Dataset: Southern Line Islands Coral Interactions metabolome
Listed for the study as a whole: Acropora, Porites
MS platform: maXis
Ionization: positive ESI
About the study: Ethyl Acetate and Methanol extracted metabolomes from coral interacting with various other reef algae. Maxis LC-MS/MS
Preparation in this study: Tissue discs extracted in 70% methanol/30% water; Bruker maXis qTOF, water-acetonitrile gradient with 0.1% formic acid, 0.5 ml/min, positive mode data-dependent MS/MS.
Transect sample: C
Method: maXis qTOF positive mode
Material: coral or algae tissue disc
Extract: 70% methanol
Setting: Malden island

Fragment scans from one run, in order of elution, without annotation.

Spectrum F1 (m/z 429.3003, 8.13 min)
mz_values = [167.1085,427.2947,337.2048,124.1213,338.2185,226.0827,172.9894,216.1394,427.3496,120.0902,255.1306,107.0843,109.0993,123.0416,193.1213,271.0920,133.1056,270.0934,159.1227,223.0915,235.1435,111.0437,224.1715,125.0989,189.0468,193.0217,256.0427,298.2097]
intensity_values = [100,82,72,60,60,58,54,52,49,48,48,47,47,47,47,47,46,46,45,44,44,43,42,40,39,39,39,39]

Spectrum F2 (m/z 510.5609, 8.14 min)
mz_values = [510.5573,197.0820,228.2377,507.2989,508.3015,447.2551,239.0878,97.0694,508.3600,348.1974,179.0699,151.1483,180.0706,189.1316,199.0968,228.0866,253.0780,395.2106,181.0478,229.0671,140.1069,259.2437,279.1368,325.1646,435.2110,157.0205,195.1429,227.1283]
intensity_values = [100,68,40,33,32,32,31,30,27,26,25,24,24,24,24,24,24,24,23,23,22,22,22,22,22,21,21,21]

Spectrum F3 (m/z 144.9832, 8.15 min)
mz_values = [103.9543,121.9667,131.9555,105.9578,123.9596]
intensity_values = [100,44,44,43,40]

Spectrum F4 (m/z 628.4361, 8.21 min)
mz_values = [250.1770,628.4316,251.1810,117.0929,330.1507,376.3224,335.2152,275.1760,157.1005,458.1559,317.2152,219.0933,115.0796,186.1276,288.9111,611.4177,268.1120,326.2858,322.9795,570.3777,171.0658,313.1510,317.1436,113.0643,254.1453,313.2285,492.2744,626.2211]
intensity_values = [100,48,39,37,33,25,25,24,20,19,19,18,18,18,17,17,17,17,16,16,16,16,16,15,15,15,15,15]

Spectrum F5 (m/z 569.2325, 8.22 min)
mz_values = [569.2281,299.0525,97.0989,131.0960,456.4021,263.1682,480.0133,567.3298,127.1082,132.9082,248.1367,216.1395,567.4288,289.1037,551.3823,157.0954,194.0796,319.2238,460.1216,193.1242,395.2346,449.1940,545.3700,133.0942,165.0976,217.1267,255.0597,123.0417]
intensity_values = [100,45,41,40,39,38,36,35,35,35,35,34,34,33,33,33,33,33,33,32,32,32,32,30,30,30,30,30]

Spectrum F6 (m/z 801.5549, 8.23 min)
mz_values = [421.2563,403.2823,403.3197,422.2549,419.3184,553.2584,423.2516,404.3133,299.1558,393.2034,529.3060,344.9152,255.1093,395.1792,389.2039,123.1212,387.6936,405.2952,475.2678,247.1376,273.1639,533.3615,175.1059,449.3247,489.3683,406.2308,554.3306,179.0387]
intensity_values = [100,32,23,19,18,17,17,13,12,12,12,11,11,11,11,10,10,10,10,10,10,10,10,10,10,9,9,9]

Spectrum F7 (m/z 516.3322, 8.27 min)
mz_values = [516.3259,248.1292,266.1358,335.2208,456.3069,404.2105,213.0744,405.2249,430.3047,202.1178,514.3683,344.1765,97.0361,336.7835,457.3113,174.0670,220.1290,431.2714,249.1310,121.1175,182.0847,230.1169,514.3209,203.1103,439.3564,495.1660,140.0739,159.1174]
intensity_values = [100,30,29,23,20,17,14,12,12,12,11,11,11,10,10,10,10,10,9,9,9,9,9,9,9,9,8,8]

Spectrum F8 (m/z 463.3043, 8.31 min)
mz_values = [463.3042,351.1763,403.3237,461.3456,219.1756,445.3510,293.1483,169.1085,125.0211,181.0309,149.1389,179.1080,251.0988,446.3975,140.1211,319.2487,222.1351,415.2946,192.0774,215.1341,355.2523,125.1324,153.0507,417.2599,249.1794,261.1123,263.1230,226.0380]
intensity_values = [100,45,37,32,31,29,27,24,23,23,23,23,23,22,22,21,20,20,20,20,20,19,19,19,19,19,19,18]

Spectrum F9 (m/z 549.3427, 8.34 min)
mz_values = [549.3404,489.3175,437.2154,547.3920,137.1310,419.1897,546.3776,235.1272,276.1585,225.0723,327.1633,271.7085,361.2899,361.2043,324.8203,459.4019,236.1296,379.2452,394.2143,403.3396,438.2173,432.3469,194.1489,325.0979,191.0058,228.0953,396.2362,135.1178]
intensity_values = [100,31,27,24,20,18,18,16,16,15,14,13,13,12,12,12,12,12,12,12,12,11,11,11,11,11,11,11]

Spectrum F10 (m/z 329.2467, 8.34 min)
mz_values = [137.0588,223.1559,146.9738,259.1317,281.2057,199.0716,142.9981,118.0640,227.1104,277.7454,132.0240,141.0887,231.0959,249.1409,205.2037,157.1079,240.2680,109.0977,123.0881,178.9987,47.9303,125.0923,197.1052,133.1033,325.2401,153.0851,281.0355,211.1070]
intensity_values = [100,90,88,88,88,86,84,79,79,79,78,78,78,76,74,72,71,69,67,67,66,66,66,64,64,57,57,55]

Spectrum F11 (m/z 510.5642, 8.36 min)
mz_values = [248.1245,508.3290,282.3177,137.0959,508.5364,266.1384,324.2319,229.0771,205.0748,307.0520,226.1513,492.5588,311.1471,354.0602,71.9899,353.3901,484.3875,172.9788,205.1224,310.3461,440.3160,249.1249,249.1657,90.1216,202.1237,230.1134,289.1642,326.1197]
intensity_values = [100,98,78,64,61,52,48,48,47,47,46,44,44,44,43,41,40,39,39,39,39,38,38,37,37,37,37,36]

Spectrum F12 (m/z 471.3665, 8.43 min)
mz_values = [471.3656,302.1581,258.0978,179.0706,322.1784,202.9487,263.1584,420.6778,163.0758,184.0668,201.9858,185.1106,164.9237,409.1764,461.2407,193.0854,230.1680,319.2201,140.1564,327.1704,352.9492,143.1076,218.9429,166.8000,286.3084,244.0994,284.1471,291.1493]
intensity_values = [100,15,15,13,13,13,12,12,12,12,12,11,11,11,11,11,11,11,11,11,11,10,10,10,10,10,10,10]

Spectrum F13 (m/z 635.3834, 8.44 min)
mz_values = [635.3746,633.4245,632.4223,331.2180,575.3551,249.1091,295.1906,221.1761,378.2412,463.2291,576.3904,237.1162,279.1545,250.1839,377.2730,222.1884,348.1533,409.3213,523.2788,260.1772,203.1699,219.0754,251.1280,391.2522,159.1400,360.6749,178.9907,226.9583]
intensity_values = [100,58,55,38,36,34,29,29,25,23,21,19,19,18,18,17,17,17,17,17,17,17,17,17,16,16,16,16]

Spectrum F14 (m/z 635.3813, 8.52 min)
mz_values = [635.3794,632.4186,575.3579,633.4150,371.2239,355.2475,252.0965,403.2137,253.1088,377.2411,251.1251,523.2576,576.3627,576.4013,633.3333,251.0913,364.3092,249.1058,339.2136,515.3254,207.0924,291.0971,319.1920,590.4196,263.1591,381.2702,415.3475,246.1562]
intensity_values = [100,47,43,37,29,28,26,25,23,21,21,21,20,20,20,19,19,17,17,17,16,16,16,16,15,15,15,15]

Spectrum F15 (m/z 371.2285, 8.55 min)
mz_values = [371.2248,292.2020,254.2342,273.2300,128.9873,95.0871,121.1046,123.0806,152.0945,139.0068,205.0953,324.3689,358.3583,98.9770,125.0991,113.0939,233.0883,262.1041,149.1331,257.1941,360.2296,197.1222,253.1247,305.2176,322.1432,193.0608,260.1037,369.2953]
intensity_values = [100,22,20,20,19,19,18,18,18,17,17,16,16,16,16,15,15,15,14,14,14,14,14,14,14,14,14,14]

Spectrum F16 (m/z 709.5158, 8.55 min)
mz_values = [377.2446,378.2487,356.2537,707.4094,707.5319,321.2020,376.1038,374.2379,459.3497,311.1363,379.1709,361.2842,384.2961,405.2851,265.1125,323.2300,135.1179,182.0313,293.1690,140.0836,221.1749,323.1393,491.2903,146.1163,181.0766,566.3448,211.0957,388.2419]
intensity_values = [100,36,12,12,12,11,10,9,9,9,8,8,8,8,8,8,8,8,8,7,7,7,7,7,7,7,7,7]

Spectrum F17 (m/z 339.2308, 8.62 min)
mz_values = [123.0814,163.0885,237.1346,183.0771,181.0442,242.9099,279.2000,185.1376,181.1246,135.1200,251.1271,119.0825,256.1096,279.1269,324.3171,149.0902,147.1177,261.1379,143.0838,305.2311,321.2181,253.2289,111.1171,269.8973,149.1291,339.2279,137.1286,168.0438]
intensity_values = [100,77,64,63,62,55,55,52,51,49,49,48,48,48,46,45,44,43,42,42,42,41,40,38,37,37,36,34]

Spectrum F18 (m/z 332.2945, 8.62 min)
mz_values = [267.7403,177.0813,315.1791,207.0722,251.0798,317.1822,188.1121,114.1247,129.1244,109.1018,235.0856,316.1981,160.1384,269.1425,179.0999,203.1136,225.0455,147.0824,285.1847,102.9544,213.0780,318.0903,270.1360,149.0951,327.0660,330.2809,123.1212,163.0733]
intensity_values = [100,91,82,80,78,78,76,75,71,69,69,67,65,65,64,64,64,62,62,58,58,58,56,55,55,53,49,47]

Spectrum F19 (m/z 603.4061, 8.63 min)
mz_values = [603.3992,544.3745,543.3765,221.1560,601.3543,521.3864,391.2442,363.2156,156.0917,345.1776,197.1387,409.2850,258.2897,389.2979,433.2581,601.1844,292.1546,417.3329,321.2003,111.0836,155.1110,263.1261,294.0791,226.9566,429.3723,486.0276,601.4313,601.4772]
intensity_values = [100,68,67,54,53,47,45,44,43,40,38,38,37,37,37,37,36,36,36,35,35,35,35,34,34,34,34,34]

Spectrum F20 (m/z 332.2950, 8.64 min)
mz_values = [119.0869,177.1026,115.0089,253.1150,111.0438,113.9888,129.0701,203.0253,203.1445,202.1273,152.1042,275.1279,97.0989,171.1021,249.1724,123.0770,121.0979,156.1340,169.0853,123.1146,175.1138,289.1782,184.8832,269.0610,107.0823,191.0774,330.1979,330.2305]
intensity_values = [100,98,96,94,90,90,88,88,88,84,82,82,78,78,78,76,74,74,74,68,68,68,66,64,56,56,54,54]

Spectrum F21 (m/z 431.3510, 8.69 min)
mz_values = [431.3478,306.9130,195.8331,169.0580,429.2864,261.0737,357.1871,110.1041,363.1550,429.2404,135.1154,365.2327,337.1234,397.2908,252.1185,281.1256,340.2331,376.2500,411.2363,230.1590,381.1301,387.2195,371.2372,193.0799,387.1138,161.0540,413.1840,423.1634]
intensity_values = [100,30,28,27,26,24,24,21,20,20,19,19,18,18,18,18,18,18,18,18,18,18,17,16,16,16,16,16]

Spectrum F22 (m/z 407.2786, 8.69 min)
mz_values = [295.1478,183.0265,237.1071,186.2279,405.2269,321.2503,184.0311,193.1989,301.9955,405.3607,109.0626,236.0785,346.2323,151.1435,219.1314,320.2131,405.2596,405.2858,171.9649,295.1143,390.3827,405.1804,107.0391,125.0967,163.0708,276.8969,310.2133,347.1959]
intensity_values = [100,95,83,76,70,63,60,59,58,58,57,57,56,55,53,53,52,51,49,49,49,49,48,48,48,48,48,48]

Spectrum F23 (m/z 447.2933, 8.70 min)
mz_values = [447.2922,315.2322,445.3311,445.3606,445.2780,428.4202,185.9863,123.0444,276.9204,295.0938,295.3195,347.2886,293.1243,360.2943,444.7127,389.1897,210.2173,273.1935,323.6591,177.1264,297.2036,363.2961,159.0372,263.1125,317.1752,151.1508,251.1201,261.1573]
intensity_values = [100,46,41,38,26,26,25,24,24,24,24,24,23,23,23,22,22,22,22,21,21,21,21,21,21,20,20,20]

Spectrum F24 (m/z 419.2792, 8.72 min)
mz_values = [419.2790,127.0385,263.1227,207.1350,417.3365,160.1160,329.2397,417.2859,417.2516,207.0949,226.9392,289.2421,401.3024,107.9655,135.0482,136.0701,213.0749,329.1675,188.1037,319.1558,325.1680,353.2480,123.1156,299.1313,417.2024,306.1711,163.1138,171.0628]
intensity_values = [100,31,29,28,28,24,24,24,23,23,23,23,23,22,22,22,22,22,22,22,22,22,21,21,21,21,20,20]

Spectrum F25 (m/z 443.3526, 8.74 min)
mz_values = [441.3543,375.3315,131.1609,359.3228,181.1191,249.1753,341.2359,296.3154,315.2143,164.0838,109.1039,151.1140,404.3352,95.0874,195.0455,224.1595,277.1783,328.7418,378.4032,385.2791,123.1145,204.1668,141.1264,184.0721,227.0953,131.0447,136.0748,209.1163]
intensity_values = [100,22,15,14,14,13,13,13,13,12,12,12,12,12,12,12,11,11,11,11,11,11,11,11,11,11,11,11]

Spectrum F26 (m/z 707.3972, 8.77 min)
mz_values = [707.3903,346.1662,300.1481,375.3224,704.4564,226.9515,705.5186,109.0915,292.1643,365.1737,243.2855,232.1623,157.1329,237.1440,429.3520,247.1971,421.2293,637.3740,137.0985,253.0992,301.9058,375.2009,127.1150,305.1861,411.4868,644.4713,271.0464,409.2980]
intensity_values = [100,65,33,32,30,24,22,20,19,18,18,17,17,17,17,17,17,16,16,16,16,16,16,16,16,16,15,15]

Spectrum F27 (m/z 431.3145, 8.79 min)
mz_values = [321.0254,429.3076,169.0553,121.0343,194.0850,373.3214,248.1772,376.2536,245.1140,140.1445,275.0980,382.0474,398.1836,190.0936,219.1372,231.0565,244.9053,309.2463,429.4216,305.1510,317.1750,371.2477,387.3329,379.2477,429.3265,123.0814,158.9693,313.1682]
intensity_values = [100,98,89,84,75,75,73,71,70,68,68,68,68,67,67,65,63,63,63,62,60,60,60,59,59,57,57,57]

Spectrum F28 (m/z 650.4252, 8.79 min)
mz_values = [650.4197,568.4157,590.4040,317.1715,592.4181,566.2911,591.4000,305.1475,647.4243,226.9469,613.4954,215.0697,362.9159,563.3826,475.2631,257.9571,294.2804,119.0866,207.9293,337.2039,372.2378,448.8604,315.1260,319.2200,328.1322,589.3795,455.4456,592.4856]
intensity_values = [100,30,26,23,19,18,16,16,16,15,15,15,15,15,15,14,14,14,14,14,14,14,14,14,14,14,13,13]

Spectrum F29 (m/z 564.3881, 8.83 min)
mz_values = [504.3555,226.9535,483.3928,482.3803,505.3703,562.3680,332.7128,270.2933,123.1235,179.1853,205.1978,329.2476,561.3597,363.2953,369.1956,548.5775,158.9645,286.1369,368.1944,378.2798,123.0506,205.0810,212.1611,530.8001,265.2518,454.2577,149.0539,224.0794]
intensity_values = [100,97,90,88,77,75,61,49,46,46,45,45,45,44,44,44,43,43,43,43,42,42,42,42,41,41,40,39]

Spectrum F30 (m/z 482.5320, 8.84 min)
mz_values = [482.5299,123.1136,258.2872,480.5058,480.2681,95.1205,363.1553,479.2784,254.2850,417.2968,434.7799,170.0079,125.0501,121.1045,154.9996,95.0817,219.0697,236.1606,245.1019,405.3890,104.1047,288.2112,291.1107,109.0999,178.0070,306.2162,323.2191,127.1487]
intensity_values = [100,44,30,29,27,23,22,22,22,21,21,21,20,20,20,20,19,19,19,19,18,18,18,18,18,18,18,17]

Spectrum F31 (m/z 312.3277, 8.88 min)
mz_values = [312.3304,310.3081,219.0726,176.9596,106.0797,99.0488,109.1061,151.1411,217.1414,197.1193,155.0987,157.0456,238.1104,210.1280,232.1562,219.0520,162.0609,171.0865,109.1206,137.1357,223.1389,269.2113,123.0418,137.0542,204.1187,271.1086,175.0243,270.9550]
intensity_values = [100,81,58,56,53,51,50,49,48,46,45,45,45,44,44,43,42,42,41,40,40,40,39,39,39,39,36,35]

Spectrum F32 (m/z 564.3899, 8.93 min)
mz_values = [564.3840,482.3867,226.9489,451.2299,212.1681,520.5664,483.3846,562.4603,193.0825,370.2557,392.2396,503.3282,504.3652,393.2340,151.8049,217.1032,505.3647,352.1642,96.0154,159.0044,194.0822,421.1879,225.0812,146.0871,333.1735,325.2004,123.0791,189.1699]
intensity_values = [100,74,48,46,44,43,42,39,35,34,34,33,33,33,32,32,32,30,30,29,28,28,27,27,27,26,25,25]

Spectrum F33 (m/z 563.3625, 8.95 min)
mz_values = [563.3610,561.4434,561.3727,561.3221,226.9475,451.2315,503.3370,197.0798,284.1736,237.1926,318.2107,391.2048,237.1160,277.1848,373.1905,399.2087,111.0625,320.1878,163.1469,251.2026,560.4659,185.0508,191.0634,369.3670,119.0824,294.8849,364.2934,441.2228]
intensity_values = [100,61,51,45,43,42,41,36,25,24,24,24,23,23,23,23,23,23,22,22,21,21,21,21,20,20,20,20]

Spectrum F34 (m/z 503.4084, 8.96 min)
mz_values = [503.4041,501.3853,415.3956,403.2757,391.2145,457.3934,390.3198,375.2932,113.0959,333.2065,441.4157,447.2664,295.1657,389.2589,413.2002,103.0534,367.0836,487.8109,137.1334,393.3810,447.2052,451.1830,120.9468,190.9783,233.1215,291.2159,315.1510,445.3477]
intensity_values = [100,43,28,28,23,20,18,18,17,17,17,16,16,16,16,16,16,16,15,15,15,15,15,15,15,15,15,15]

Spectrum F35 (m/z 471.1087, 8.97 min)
mz_values = [172.1131,173.1186,116.0571,274.2076,467.8039,174.1132,253.0421,167.1086,207.1353,335.1603,109.1060,309.2431,333.2429,253.1276,285.1310,178.0972,267.3172,157.1004,382.3200,440.2582,224.9292,405.2486,448.7975,275.1243,383.2819,419.3522,469.2903,415.3578]
intensity_values = [100,27,24,21,20,18,18,17,17,17,17,17,16,16,16,16,16,15,15,15,15,15,15,15,15,15,15,14]

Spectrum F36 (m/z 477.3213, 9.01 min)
mz_values = [477.3194,365.1929,153.0535,475.4178,415.3818,366.1974,417.2996,475.3168,349.1927,297.0906,160.0680,299.1456,388.3407,431.2471,143.0673,464.9459,235.0583,403.2160,193.0939,475.3777,136.1447,207.0953,283.1819,301.1766,135.1155,97.0284,222.0817,307.2235]
intensity_values = [100,41,33,16,15,13,13,12,11,11,10,10,10,10,9,9,9,9,8,8,8,8,8,8,8,8,8,8]

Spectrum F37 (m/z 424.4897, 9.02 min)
mz_values = [424.4881,123.1161,125.1393,203.0283,207.2213,163.0734,243.2195,295.1931,167.1473,259.2376,97.1029,165.1233,324.3293,381.1692,154.0249,196.1063,197.0709,219.2141,309.1313,184.1155,193.1562,181.0551,191.1738,123.0749,145.1003,121.0651,95.0817,135.0091]
intensity_values = [100,10,8,8,7,7,7,7,7,7,6,6,6,6,6,6,6,6,6,6,6,6,6,6,6,5,5,5]

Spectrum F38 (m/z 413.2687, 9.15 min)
mz_values = [411.3390,301.1382,189.0194,139.1590,413.2742,393.2307,133.0688,172.9527,191.1845,133.1009,251.0828,121.0977,98.9748,122.0963,383.2153,411.4742,131.0857,177.0097,268.2549,270.8233,123.0394,137.0936,300.1994,51.0137,275.0551,327.1918,197.1553,335.2730]
intensity_values = [100,79,72,65,55,52,49,47,47,46,46,45,44,44,44,44,43,43,42,42,41,41,41,40,40,40,39,39]

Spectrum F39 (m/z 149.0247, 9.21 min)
mz_values = [133.0755,118.0594,119.0608,121.0737,106.9588,132.0839,135.1016,91.0499,120.0769,121.0366,134.1709,117.0433,133.1309]
intensity_values = [100,37,28,28,26,25,23,20,17,16,16,9,5]

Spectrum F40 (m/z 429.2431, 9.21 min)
mz_values = [353.1311,335.1174,317.1061,241.0032,204.9807,253.1624,280.1254,238.1164,427.2541,121.1000,195.0123,310.1432,327.1896,291.1181,375.2700,309.1380,327.1624,143.0886,171.1177,158.9694,194.0629,222.9906,160.9922,223.9898,233.1215,297.1384,99.0462,137.0541]
intensity_values = [100,76,73,51,50,38,38,38,34,31,31,31,31,30,29,28,28,28,28,27,27,27,26,26,26,26,25,25]

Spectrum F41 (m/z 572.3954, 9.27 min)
mz_values = [572.3932,248.1279,460.2694,512.3712,266.1391,400.2439,249.1316,202.1218,220.1334,513.3760,267.1433,461.2617,193.0814,413.2625,401.2480,230.1145,177.0885,462.2791,244.2117,515.4299,569.3754,274.1486,461.2683,189.0170,288.1176,120.0599,525.2072,569.4538]
intensity_values = [100,23,18,15,12,11,9,5,4,4,4,3,3,3,3,3,2,2,2,2,2,2,2,2,2,2,2,2]

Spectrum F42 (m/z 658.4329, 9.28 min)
mz_values = [658.4296,598.4105,292.1552,546.2957,274.1434,599.4329,310.1662,149.0258,352.1805,600.4405,655.4780,265.1413,656.4695,577.4583,291.1618,413.2711,655.4669,656.4296,275.1556,487.2914,191.1106,292.1906,152.1191,158.9701,247.1566,334.3123,183.0451,135.1110]
intensity_values = [100,15,15,8,7,6,4,4,4,4,3,3,3,3,3,2,2,2,2,2,2,2,2,2,2,2,2,2]

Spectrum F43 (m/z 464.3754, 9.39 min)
mz_values = [176.1074,222.1135,194.1156,148.1135,223.1157,167.1320,195.1232,461.3342,333.2723,121.1004,193.0819,462.2901,166.1233,462.3776,152.1485,193.1161,451.7459,109.0999,221.1545,262.1492,98.9731,204.1010,383.3252,235.0951,133.0950,202.1304,462.2701,125.0568]
intensity_values = [100,79,59,56,46,32,29,27,26,24,24,24,23,20,20,20,20,19,19,18,18,18,18,17,17,17,17,17]

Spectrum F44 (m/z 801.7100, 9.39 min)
mz_values = [222.1150,223.1169,240.1213,194.1183,486.3621,799.6031,352.2468,799.5647,438.5109,798.5732,60.8922,413.2662,799.4946,323.1442,414.2693,487.3612,334.2350,439.5115,179.1082,389.2462,177.1134,244.1617,321.3124,365.0164,464.3070,548.4286,798.6133,101.0630]
intensity_values = [100,29,28,17,16,14,14,13,12,11,10,9,9,9,8,8,8,8,8,8,8,7,7,7,7,7,7,7]

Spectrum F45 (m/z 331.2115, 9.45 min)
mz_values = [331.2072,329.1835,215.0694,169.0486,123.1099,170.1917,123.0834,229.0728,314.2782,179.0649,167.1443,193.0795,284.8582,315.1750,269.1420,287.7206,301.1887,316.3598,329.1537,287.1369,275.1119]
intensity_values = [100,34,33,31,28,27,27,26,23,22,20,20,15,14,12,12,12,11,9,8,6]

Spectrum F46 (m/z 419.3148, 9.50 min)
mz_values = [417.3219,417.2418,417.3774,293.1341,123.1254,204.2463,213.1068,153.0898,193.1272,148.9467,141.0601,309.1726,275.2794,203.1441,329.2289,275.1935,319.1522,277.1682,241.1787,360.2210,127.0346,417.2911,134.0347,156.0815,207.1063,263.1258,401.9452,401.2871]
intensity_values = [100,84,77,72,67,67,67,66,65,63,62,61,60,59,59,56,56,55,54,54,52,52,51,51,51,51,51,50]

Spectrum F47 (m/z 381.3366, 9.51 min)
mz_values = [151.1481,158.1544,293.1545,107.9675,319.1912,110.1060,211.0257,230.1677,109.0975,251.1930,207.1034,235.1301,203.1356,292.1739,379.1776,205.1603,267.2907,309.1270,135.1176,240.1320,379.2357,151.1114,362.2561,128.9546,231.1017,236.1240,308.3262,129.0473]
intensity_values = [100,73,73,66,65,64,64,62,60,58,57,57,56,56,53,52,52,52,49,49,48,47,47,45,45,45,45,44]

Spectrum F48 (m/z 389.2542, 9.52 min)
mz_values = [389.2484,149.0254,387.1742,387.2212,192.0991,158.0445,259.1377,161.1320,105.0672,249.1499,265.1377,287.1910,261.0797,289.0525,167.0337,122.0961,137.1308,149.0501,239.1707,233.0786,247.1434,277.1018,125.0899,251.1236,323.1611,350.7386,137.1005,84.8704]
intensity_values = [100,31,13,12,11,10,10,10,9,9,9,9,9,9,9,9,9,9,9,8,8,8,8,8,8,8,8,8]

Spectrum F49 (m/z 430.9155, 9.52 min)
mz_values = [158.9640,429.2470,54.8914,173.1332,288.2849,344.3124,199.1106,151.1114,133.0894,291.1576,256.1316,365.2054,175.1108,294.1368,301.2173,411.3631,429.3696,137.0584,290.1566,296.3391,233.2244,331.2144,371.6693,429.2824,429.3225,226.9511,240.1289,332.2983]
intensity_values = [100,42,28,28,28,27,27,26,25,25,25,25,24,24,24,24,24,23,23,23,23,23,22,22,22,22,22,22]

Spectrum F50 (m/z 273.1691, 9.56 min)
mz_values = [273.1725,91.0669,137.0936,139.1121,105.0020,121.0934,123.1123,245.1577,185.1186,231.1442,178.9986,175.0715,95.0855,163.1215,109.0664,134.9581]
intensity_values = [100,53,47,45,43,43,41,40,38,38,37,35,30,30,29,24]

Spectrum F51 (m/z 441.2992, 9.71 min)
mz_values = [439.5065,438.5073,441.2956,298.0754,109.0726,187.1605,377.2347,145.1096,270.1489,419.4618,347.3513,143.0956,208.1072,132.9907,292.1537,237.1453,311.0583,301.1381,147.1150,296.3358,383.2975,385.2868,375.2851,439.3227,121.1010,352.2201,113.0619,225.1439]
intensity_values = [100,77,47,23,22,19,19,18,18,18,18,17,17,17,17,17,17,16,16,16,16,16,15,15,15,15,15,15]
